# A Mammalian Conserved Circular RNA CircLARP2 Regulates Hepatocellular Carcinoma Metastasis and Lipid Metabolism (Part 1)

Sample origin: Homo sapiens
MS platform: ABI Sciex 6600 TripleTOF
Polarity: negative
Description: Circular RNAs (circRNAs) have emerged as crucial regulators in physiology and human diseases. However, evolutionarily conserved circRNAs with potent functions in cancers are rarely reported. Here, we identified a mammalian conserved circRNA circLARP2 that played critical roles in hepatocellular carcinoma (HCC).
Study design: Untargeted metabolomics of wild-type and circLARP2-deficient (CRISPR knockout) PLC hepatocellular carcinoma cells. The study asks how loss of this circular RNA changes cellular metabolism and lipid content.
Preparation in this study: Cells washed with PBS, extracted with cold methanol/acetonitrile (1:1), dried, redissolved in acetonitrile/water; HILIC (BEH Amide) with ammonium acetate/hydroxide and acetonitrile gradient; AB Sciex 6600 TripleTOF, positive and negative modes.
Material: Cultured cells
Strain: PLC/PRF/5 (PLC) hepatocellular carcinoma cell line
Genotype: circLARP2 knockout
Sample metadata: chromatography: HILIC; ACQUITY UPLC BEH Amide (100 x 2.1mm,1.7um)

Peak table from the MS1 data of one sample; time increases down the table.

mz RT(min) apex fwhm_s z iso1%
759.494 6.26 1.3e5 9 - -
691.191 6.26 1.2e5 7 - -
351.013 6.26 1.2e5 18 - -
747.145 6.26 1.1e5 11 - -
419.240 6.29 1.0e6 8 1 28
265.149 6.29 9.1e5 13 1 17
481.211 6.29 8.5e5 8 1 24
549.199 6.29 6.5e5 8 1 26
487.228 6.29 5.8e5 6 1 22
474.364 6.29 4.7e5 8 1 31
474.194 6.29 4.6e5 9 - -
617.186 6.29 4.3e5 8 1 33
445.240 6.29 3.7e5 5 - -
543.182 6.29 3.3e5 11 1 22
397.246 6.29 2.8e5 5 - -
611.170 6.29 2.2e5 7 - -
620.601 6.29 2.0e5 4 - -
465.233 6.29 1.9e5 5 - -
623.204 6.29 1.9e5 8 - -
429.195 6.29 1.9e5 5 - -
793.484 6.29 1.7e5 9 - -
495.223 6.29 1.4e5 4 - -
330.274 6.29 1.4e5 4 - -
565.172 6.29 1.2e5 5 - -
365.305 6.29 1.0e5 4 - -
542.181 6.29 1.0e5 8 - -
589.520 6.30 1.3e6 7 1 38
787.466 6.30 4.0e5 8 1 46
725.495 6.30 3.7e5 8 1 42
341.224 6.30 3.6e5 8 1 22
329.271 6.30 3.3e5 8 - -
963.763 6.30 2.2e5 6 1 58
399.324 6.30 2.1e5 12 - -
403.195 6.30 1.4e5 10 - -
917.425 6.30 1.1e5 8 - -
657.508 6.32 6.3e5 7 1 42
651.490 6.32 4.9e5 8 1 40
719.478 6.32 4.4e5 8 1 40
895.774 6.32 3.5e5 6 1 65
855.454 6.32 2.0e5 9 - -
